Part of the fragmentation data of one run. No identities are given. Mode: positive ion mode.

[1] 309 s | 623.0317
ms2 = {540.004: 100, 623.032: 81, 477.985: 41, 558.016: 32, 393.964: 24, 475.990: 24, 455.983: 22, 413.969: 15, 415.966: 13, 331.943: 11, 541.004: 11, 351.950: 9, 289.930: 7, 457.978: 5, 290.912: 5, 353.945: 5, 333.939: 5, 125.961: 5, 269.922: 4, 395.957: 4, 329.946: 4, 478.983: 4, 287.933: 4, 373.955: 4}

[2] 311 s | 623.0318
ms2 = {540.004: 100, 623.031: 77, 477.986: 41, 558.015: 33, 393.963: 26, 475.988: 24, 455.983: 20, 413.970: 18, 415.965: 15, 331.942: 12, 541.007: 11, 289.929: 9, 351.950: 9, 457.980: 6, 373.955: 5, 290.913: 5, 353.945: 5, 478.984: 4, 287.934: 4, 329.946: 4, 395.958: 4, 333.938: 4, 269.922: 4, 311.936: 4}

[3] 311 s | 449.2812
ms2 = {449.283: 100, 148.984: 9, 205.017: 6, 187.009: 5, 130.969: 5, 447.288: 4}

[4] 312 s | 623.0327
ms2 = {540.004: 100, 623.032: 76, 477.985: 40, 558.016: 35, 475.989: 25, 393.964: 23, 455.983: 22, 415.966: 15, 413.970: 15, 331.943: 13, 541.006: 10, 289.930: 10, 351.951: 9, 457.980: 7, 353.947: 6, 290.915: 6, 125.962: 5, 373.955: 5, 395.958: 5, 329.947: 5, 269.921: 5, 311.936: 4, 287.933: 4, 333.940: 4, 291.926: 4, 309.939: 4, 267.928: 4, 478.984: 4}

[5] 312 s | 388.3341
ms2 = {283.249: 100, 132.073: 67, 284.252: 23, 114.060: 15, 388.334: 14, 133.075: 8, 150.086: 7, 285.256: 7, 176.983: 5, 70.027: 5, 130.971: 4, 84.044: 4, 148.987: 4, 88.040: 3, 95.052: 3, 269.231: 3, 115.006: 2, 115.063: 2}

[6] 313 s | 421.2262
ms2 = {130.973: 100, 148.986: 70, 421.224: 67, 321.131: 38, 146.954: 32, 419.176: 23, 221.036: 18, 166.994: 16, 70.028: 16, 291.924: 15, 331.946: 15, 393.964: 14, 197.111: 10, 203.021: 9, 149.991: 9, 419.267: 9, 98.941: 9, 131.976: 8, 415.959: 8}

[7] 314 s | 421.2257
ms2 = {130.973: 100, 421.227: 68, 148.985: 55, 146.956: 44, 321.130: 44, 221.036: 33, 166.996: 28, 112.959: 23, 331.946: 19, 362.259: 18, 419.180: 16, 134.968: 13, 419.257: 12, 110.039: 12, 393.954: 11, 311.093: 10}

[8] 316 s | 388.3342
ms2 = {283.250: 100, 132.074: 70, 284.253: 17, 388.334: 17, 225.023: 15, 130.974: 14, 148.986: 13, 223.043: 12, 114.060: 11, 207.011: 9, 70.026: 7, 299.049: 6, 372.205: 5, 226.025: 5, 285.258: 5, 166.999: 5, 150.089: 5}

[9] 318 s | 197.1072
ms2 = {154.048: 100, 124.082: 51, 197.107: 49, 98.027: 43, 70.026: 35, 169.110: 28, 141.111: 14, 153.040: 10, 72.042: 9, 195.093: 8, 99.056: 5}

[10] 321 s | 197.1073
ms2 = {154.047: 100, 98.027: 54, 197.108: 52, 124.081: 40, 169.109: 36, 70.027: 33, 72.042: 21, 153.040: 17, 141.111: 16, 137.043: 14, 100.043: 12, 155.051: 11, 111.996: 9, 91.021: 7, 126.012: 6, 152.077: 6, 125.041: 5, 110.029: 5, 180.077: 5, 126.049: 5, 112.080: 5, 118.976: 5}

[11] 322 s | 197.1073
ms2 = {154.046: 100, 197.108: 59, 70.026: 56, 124.084: 50, 98.026: 48, 141.112: 25, 153.040: 20, 169.109: 15, 72.043: 14, 149.079: 11, 100.043: 9, 137.042: 8, 127.055: 6, 91.018: 6, 181.052: 6}

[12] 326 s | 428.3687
ms2 = {309.266: 100, 324.314: 68, 325.317: 19, 310.271: 17, 428.367: 7, 95.052: 6, 148.987: 5, 215.121: 5, 184.968: 4, 155.056: 4, 326.339: 4}

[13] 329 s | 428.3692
ms2 = {324.313: 100, 309.267: 86, 325.317: 23, 310.272: 16, 215.124: 14, 311.280: 11, 128.077: 9, 185.105: 8, 197.111: 8, 81.034: 8, 86.058: 7, 109.070: 7}

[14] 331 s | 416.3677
ms2 = {297.265: 100, 283.249: 50, 298.270: 21, 284.250: 16, 416.369: 10, 119.055: 10, 95.051: 7, 130.035: 5, 148.984: 4, 85.064: 4}

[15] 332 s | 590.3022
ms2 = {311.282: 100, 312.286: 25, 510.342: 5, 313.288: 5, 244.069: 5, 547.281: 5, 511.342: 3, 263.135: 2}

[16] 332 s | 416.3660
ms2 = {283.249: 100, 297.265: 91, 298.268: 29, 284.252: 25, 416.368: 10, 71.047: 4, 285.246: 3, 136.049: 3}

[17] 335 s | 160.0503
ms2 = {130.036: 100, 160.051: 29, 143.046: 28, 115.024: 23, 132.053: 23, 117.026: 8, 131.041: 6, 118.034: 5, 144.032: 5}

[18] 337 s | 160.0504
ms2 = {130.036: 100, 132.052: 23, 160.051: 21, 143.046: 20, 115.024: 16, 142.038: 7, 131.037: 6, 116.029: 6, 92.987: 6, 117.027: 5, 158.035: 5}

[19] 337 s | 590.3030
ms2 = {311.282: 100, 312.285: 37, 510.345: 6, 229.138: 4, 244.063: 4, 547.284: 4}

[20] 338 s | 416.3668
ms2 = {311.282: 100, 132.073: 64, 416.367: 20, 312.286: 19, 150.087: 8, 133.076: 6, 114.060: 5, 88.040: 5, 283.248: 3, 313.289: 3, 70.026: 3}

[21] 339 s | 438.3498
ms2 = {438.349: 100, 132.073: 63, 133.076: 7, 114.061: 4, 183.126: 3, 395.156: 3, 340.306: 3, 326.198: 2}

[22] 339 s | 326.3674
ms2 = {326.367: 100, 186.200: 12, 86.061: 3, 166.994: 3, 227.088: 3, 76.969: 2}

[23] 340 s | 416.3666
ms2 = {311.283: 100, 132.073: 86, 312.284: 25, 416.365: 21, 114.060: 14, 150.085: 6, 313.288: 5, 115.065: 3, 133.077: 3, 88.041: 3, 283.248: 2, 97.071: 2}

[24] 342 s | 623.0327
ms2 = {540.004: 100, 623.031: 84, 477.986: 39, 558.015: 35, 393.963: 25, 475.990: 24, 455.982: 19, 413.969: 16, 415.965: 14, 331.943: 13, 541.006: 10, 351.951: 8, 289.931: 8, 457.979: 5, 290.914: 5, 353.946: 5, 287.934: 4, 395.960: 4, 269.922: 4, 478.981: 4, 329.946: 4, 333.938: 4, 559.018: 4}

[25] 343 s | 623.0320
ms2 = {540.005: 100, 623.033: 77, 477.984: 36, 558.015: 29, 393.964: 26, 475.988: 22, 455.982: 19, 413.969: 15, 331.942: 13, 415.964: 12, 351.951: 10, 541.009: 9, 289.929: 6, 457.977: 6, 353.946: 5, 395.958: 5, 311.935: 5, 329.947: 5, 478.987: 4, 269.922: 4, 373.957: 4, 290.913: 4, 349.956: 4, 291.924: 4, 125.961: 4, 287.935: 3}

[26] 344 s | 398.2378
ms2 = {398.237: 100, 397.178: 2}

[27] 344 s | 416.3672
ms2 = {311.283: 100, 132.073: 76, 312.285: 33, 416.365: 25, 114.060: 11, 133.077: 8, 150.085: 7, 88.042: 4, 70.026: 3, 119.054: 3}

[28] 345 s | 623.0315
ms2 = {540.004: 100, 623.032: 76, 477.985: 39, 558.015: 33, 475.989: 25, 393.963: 24, 455.982: 22, 413.970: 15, 415.965: 14, 331.942: 12, 541.007: 10, 351.950: 8, 289.930: 7, 457.978: 6, 373.954: 5, 353.946: 4, 287.933: 4, 125.962: 4, 290.913: 4, 329.947: 4, 333.939: 4, 478.982: 4, 291.923: 4, 269.921: 4, 349.955: 3}

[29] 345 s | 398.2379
ms2 = {398.236: 100, 297.266: 4, 207.079: 4}

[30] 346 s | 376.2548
ms2 = {119.054: 100, 145.074: 66, 131.057: 23, 86.025: 21, 120.057: 16, 117.039: 14, 204.152: 13, 159.090: 11, 146.079: 8, 148.988: 8, 118.047: 7, 160.098: 7, 185.109: 7, 115.022: 5, 130.974: 5, 133.072: 5, 173.070: 5, 223.028: 4}

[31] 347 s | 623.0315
ms2 = {540.004: 100, 623.032: 89, 477.985: 34, 558.014: 34, 455.982: 22, 475.990: 22, 393.962: 22, 415.966: 14, 413.969: 13, 331.944: 12, 351.951: 9, 541.008: 9, 457.978: 7, 289.930: 7, 353.945: 5, 290.915: 5, 395.957: 5, 269.923: 4, 373.957: 4, 291.925: 4, 329.947: 4, 247.917: 4, 333.936: 4}

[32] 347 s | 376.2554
ms2 = {145.074: 100, 119.055: 39, 159.091: 30, 376.256: 19, 204.155: 18, 146.077: 16, 117.039: 16, 187.126: 15, 120.055: 12, 190.097: 11, 131.056: 11, 202.105: 10, 86.025: 9, 173.109: 6, 185.110: 6, 374.293: 6, 374.235: 6, 133.071: 5, 191.101: 5, 230.139: 5}

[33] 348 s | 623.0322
ms2 = {540.004: 100, 623.032: 86, 477.985: 41, 558.015: 34, 475.989: 24, 393.962: 22, 455.984: 19, 413.969: 18, 415.965: 14, 331.942: 13, 541.005: 10, 351.949: 9, 289.930: 8, 457.978: 6, 269.922: 6, 373.956: 5, 353.946: 5, 478.985: 5, 333.940: 5, 290.915: 5, 287.934: 4, 395.959: 4}

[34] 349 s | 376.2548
ms2 = {145.074: 100, 119.055: 84, 159.091: 59, 187.126: 30, 86.023: 26, 120.056: 21, 376.254: 20, 204.153: 17, 202.103: 15, 374.299: 12, 117.040: 11, 133.074: 10, 146.077: 10, 230.136: 9, 160.098: 7, 126.060: 7, 190.100: 6, 130.972: 5}

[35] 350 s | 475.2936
ms2 = {251.030: 100, 307.097: 92, 363.163: 70, 364.163: 17, 252.034: 14, 308.100: 13, 229.137: 5, 473.338: 4, 148.984: 3}

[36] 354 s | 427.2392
ms2 = {311.282: 100, 427.238: 21, 312.287: 14, 215.121: 12, 167.080: 7, 95.050: 6, 315.104: 5, 301.106: 5, 299.245: 4, 70.026: 4}

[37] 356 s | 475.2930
ms2 = {251.029: 100, 307.097: 68, 363.162: 52, 364.168: 23, 308.100: 21, 252.034: 16, 229.134: 16, 311.280: 9, 147.090: 9, 365.169: 8, 419.228: 8, 217.115: 7, 183.129: 4}

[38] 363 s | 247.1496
ms2 = {124.057: 100, 148.060: 34, 120.051: 31, 154.047: 27, 107.029: 15, 98.026: 13, 83.024: 11, 181.075: 7, 245.087: 6, 230.122: 5}

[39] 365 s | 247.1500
ms2 = {124.057: 100, 120.050: 36, 154.046: 34, 148.060: 27, 165.089: 12, 125.060: 9, 149.060: 8, 103.019: 7, 245.108: 7, 107.028: 5, 172.090: 5}

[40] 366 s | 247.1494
ms2 = {124.057: 100, 120.051: 31, 148.059: 20, 154.047: 14, 98.026: 14, 107.029: 10, 125.061: 7, 165.087: 5, 172.085: 4}

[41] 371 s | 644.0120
ms2 = {641.407: 100, 283.250: 54, 642.410: 44, 311.284: 19, 284.253: 17, 255.215: 16, 644.015: 12, 641.585: 9, 256.217: 7, 230.096: 7, 211.126: 5, 120.050: 5, 640.583: 5}

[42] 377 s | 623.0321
ms2 = {540.004: 100, 623.032: 81, 477.985: 42, 558.016: 32, 475.989: 26, 393.963: 25, 455.982: 22, 413.971: 17, 415.966: 16, 331.943: 13, 541.006: 11, 351.951: 8, 289.929: 8, 457.978: 7, 125.962: 6, 478.984: 5, 269.922: 5, 290.914: 5, 311.936: 5, 353.947: 5, 291.925: 4, 333.938: 4, 395.957: 4, 349.952: 4, 416.952: 4, 329.947: 4, 411.972: 4, 373.954: 4}

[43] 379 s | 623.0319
ms2 = {540.004: 100, 623.032: 76, 477.986: 39, 558.014: 32, 475.990: 25, 393.962: 24, 455.982: 22, 415.966: 15, 413.971: 15, 331.943: 13, 351.951: 10, 541.006: 9, 289.930: 8, 457.980: 7, 269.921: 5, 373.956: 5, 395.960: 5, 290.914: 5, 287.934: 5, 329.946: 5, 353.945: 5, 311.936: 5, 333.939: 4, 291.926: 4, 309.938: 4, 125.962: 4, 247.915: 3, 274.920: 3}

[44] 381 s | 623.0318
ms2 = {540.004: 100, 623.032: 82, 477.985: 39, 558.015: 36, 393.963: 24, 475.990: 23, 455.982: 20, 415.965: 18, 413.970: 17, 331.942: 13, 541.006: 10, 351.951: 8, 457.980: 7, 289.928: 7, 353.947: 6, 311.935: 5, 269.923: 5, 290.914: 5, 287.934: 4, 478.979: 4, 333.939: 4, 125.962: 4, 373.956: 4, 291.926: 4, 329.948: 4, 559.019: 4}

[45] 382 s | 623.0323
ms2 = {540.004: 100, 623.032: 80, 477.985: 34, 558.016: 32, 475.989: 22, 393.963: 22, 455.981: 18, 415.965: 15, 413.969: 13, 331.942: 11, 351.950: 10, 541.007: 9, 289.929: 7, 457.978: 7, 291.925: 5, 373.956: 5, 353.946: 5, 125.962: 4, 311.935: 4, 287.934: 4, 329.946: 4, 333.939: 4, 269.924: 4, 290.914: 4, 395.958: 4, 247.915: 3}

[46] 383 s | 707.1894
ms2 = {707.188: 100, 537.489: 13, 381.290: 9, 563.470: 8, 184.054: 6, 223.043: 5, 565.481: 4, 593.548: 4, 313.265: 4, 565.523: 4, 299.054: 4}

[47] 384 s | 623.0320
ms2 = {540.004: 100, 623.032: 84, 477.986: 36, 558.015: 34, 475.989: 25, 393.962: 23, 455.983: 21, 413.970: 17, 415.965: 15, 331.943: 13, 541.007: 10, 351.951: 10, 289.931: 8, 457.977: 6, 291.926: 5, 287.934: 5, 125.962: 5, 478.980: 5, 353.944: 5, 311.937: 4, 269.921: 4, 290.916: 4, 333.940: 4, 329.948: 4, 395.961: 4, 373.955: 4, 309.940: 4, 411.972: 4}

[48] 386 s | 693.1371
ms2 = {311.283: 100, 693.135: 35, 312.288: 19, 677.122: 18, 675.129: 17, 676.125: 15, 523.467: 13, 309.267: 12, 551.498: 11, 691.293: 8, 691.422: 5, 244.116: 5, 552.509: 5, 593.546: 4, 549.490: 4}

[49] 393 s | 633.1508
ms2 = {633.150: 100, 357.059: 9, 355.057: 6, 356.061: 3, 301.042: 3, 299.049: 3, 286.998: 3, 373.094: 3, 284.993: 3, 223.045: 2, 225.026: 2, 224.048: 2, 268.984: 2, 286.009: 2, 169.028: 2, 358.060: 2, 300.050: 2, 360.016: 2, 359.016: 2, 282.040: 1}

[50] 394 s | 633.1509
ms2 = {633.151: 100, 357.058: 12, 356.063: 7, 300.048: 5, 299.050: 4, 355.058: 4, 223.045: 4, 286.991: 4, 301.043: 3, 361.020: 3, 284.998: 3, 225.024: 3, 267.982: 3, 224.047: 3, 73.008: 3, 358.060: 3, 286.001: 2, 227.021: 2, 268.983: 2, 283.032: 2, 373.085: 2, 359.018: 2, 287.998: 1, 281.035: 1, 342.999: 1, 167.030: 1, 302.050: 1, 630.313: 1}

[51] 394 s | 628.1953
ms2 = {355.060: 100, 299.049: 59, 223.045: 49, 284.995: 43, 356.061: 43, 225.024: 23, 357.059: 23, 371.091: 20, 281.034: 19, 359.019: 18, 285.995: 15, 224.045: 14, 300.049: 12, 73.008: 11, 360.018: 10, 341.006: 9, 301.050: 9, 372.094: 9, 429.082: 9, 625.043: 8, 283.248: 8, 266.982: 7, 226.026: 7, 283.035: 7, 311.282: 6, 286.998: 6, 303.007: 6, 167.030: 5}

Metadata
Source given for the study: Skin microbe isolates
Mass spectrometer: impact HD
Sample: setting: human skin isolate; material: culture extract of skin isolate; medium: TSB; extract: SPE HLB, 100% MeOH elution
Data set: Human Skin Microbiome Isolates
Repository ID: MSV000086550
